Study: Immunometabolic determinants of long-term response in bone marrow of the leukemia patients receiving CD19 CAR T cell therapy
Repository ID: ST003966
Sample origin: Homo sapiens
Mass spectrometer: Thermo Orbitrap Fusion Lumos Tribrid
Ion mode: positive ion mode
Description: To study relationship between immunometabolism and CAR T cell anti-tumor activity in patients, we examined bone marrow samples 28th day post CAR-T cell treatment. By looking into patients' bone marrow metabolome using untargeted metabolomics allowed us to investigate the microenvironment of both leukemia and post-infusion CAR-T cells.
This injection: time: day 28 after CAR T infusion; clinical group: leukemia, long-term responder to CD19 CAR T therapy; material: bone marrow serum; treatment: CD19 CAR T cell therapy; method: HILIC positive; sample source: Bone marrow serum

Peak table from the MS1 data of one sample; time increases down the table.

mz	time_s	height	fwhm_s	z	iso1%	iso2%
225.2071	431	5.6e5	14	-	-	-
532.2507	431	5.0e5	14	-	-	-
168.1129	431	3.6e5	3	-	-	-
228.0195	431	2.8e5	7	-	-	-
162.9067	431	2.4e5	10	-	-	-
184.1329	431	1.8e5	5	-	-	-
111.0551	431	1.8e5	18	-	-	-
91.0501	432	7.1e5	5	-	-	-
241.1545	432	5.0e5	15	-	-	-
190.0084	432	4.7e5	7	-	-	-
279.0931	432	4.5e5	6	-	-	-
537.8780	432	4.4e5	13	1	21	-
132.1018	432	4.1e5	6	-	-	-
279.0385	432	2.9e5	6	-	-	-
96.0554	432	2.3e5	8	-	-	-
141.0769	432	2.0e5	5	-	-	-
188.1280	432	1.5e6	5	1	9	-
81.1342	432	5.0e5	2	-	-	-
252.0194	432	3.8e5	16	-	-	-
278.1384	432	3.8e5	19	1	15	-
210.9927	432	2.3e5	16	-	-	-
198.9743	432	2.2e5	4	-	-	-
125.1301	433	6.9e5	2	-	-	-
112.0868	433	6.2e5	4	-	-	-
95.0603	433	3.6e5	6	-	-	-
294.1335	433	2.4e5	16	-	-	-
233.0630	433	2.0e5	6	-	-	-
266.1384	433	1.8e5	7	-	-	-
79.1247	433	7.9e5	2	-	-	-
81.0446	433	3.4e5	12	-	-	-
243.0951	433	2.2e5	5	-	-	-
148.0968	434	1.5e6	5	1	6	-
140.0018	434	1.4e6	5	-	-	-
181.0283	434	9.2e5	19	-	-	-
126.1407	434	8.7e5	3	1	9	11
224.1046	434	1.9e5	3	-	-	-
192.0605	434	1.8e5	4	-	-	-
218.0923	434	1.7e5	5	-	-	-
244.0726	434	1.6e5	5	-	-	-
156.0767	434	1.6e6	4	1	6	-
146.0811	434	1.3e6	3	1	7	-
186.1124	434	5.5e5	5	-	-	-
115.0614	434	5.3e5	6	-	-	-
98.0349	434	4.9e5	6	-	-	-
200.0230	434	3.9e5	19	-	-	-
74.0236	434	2.9e5	5	-	-	-
295.0958	434	2.6e5	3	-	-	-
110.0712	434	2.2e5	4	-	-	-
315.1271	434	2.2e5	2	-	-	-
307.1854	434	2.0e5	2	-	-	-
228.1957	434	1.9e5	12	-	-	-
279.9743	434	1.8e5	3	-	-	-
359.1242	434	1.8e5	7	-	-	-
151.1441	435	1.7e6	2	-	-	-
360.1124	435	8.6e5	3	-	-	-
205.0679	435	8.1e5	7	-	-	-
337.1090	435	7.8e5	2	-	-	-
238.0078	435	2.9e5	3	-	-	-
83.0682	435	2.9e5	4	-	-	-
329.1673	435	2.8e5	3	-	-	-
181.0463	435	2.5e5	4	-	-	-
259.9897	435	2.0e5	3	-	-	-
100.0756	435	1.7e5	7	-	-	-
125.1303	436	1.9e6	3	-	-	-
79.1247	436	1.3e6	3	-	-	-
81.1279	436	2.5e5	3	-	-	-
430.1612	436	1.7e5	6	-	-	-
116.0701	436	1.3e6	2	-	-	-
128.9535	436	6.6e5	4	-	-	-
200.0406	436	5.6e5	3	-	-	-
133.9825	436	4.8e5	3	-	-	-
140.0682	436	4.5e5	2	-	-	-
186.0743	436	3.9e5	2	-	-	-
98.0576	437	1.8e6	2	-	-	-
182.0813	437	8.5e5	2	-	-	-
349.1422	437	6.6e5	2	-	-	-
358.0677	437	6.5e5	2	-	-	-
226.9879	437	5.8e5	3	-	-	-
327.1604	437	2.8e5	2	-	-	-
389.1487	437	1.8e6	2	-	-	-
333.1005	437	1.8e6	2	-	-	-
307.1460	437	1.6e6	2	-	-	-
390.0513	437	9.5e5	2	-	-	-
80.9477	437	4.1e5	12	-	-	-
744.1215	438	1.7e6	2	-	-	-
180.0067	438	1.5e6	3	-	-	-
366.0370	438	1.4e6	3	-	-	-
284.9724	438	9.3e5	2	-	-	-
262.0095	438	5.4e5	3	-	-	-
308.0488	438	5.2e5	2	-	-	-
173.0784	438	5.1e5	5	-	-	-
141.9988	438	1.4e6	3	-	-	-
448.0406	438	8.0e5	2	-	-	-
652.0522	439	1.4e6	3	-	-	-
217.0060	439	1.1e6	8	-	-	-
408.9607	439	7.4e5	3	-	-	-
104.9851	439	5.7e5	3	-	-	-
187.0120	439	9.9e5	4	-	-	-
186.9788	439	8.3e5	8	-	-	-
545.0189	439	7.6e5	7	-	-	-
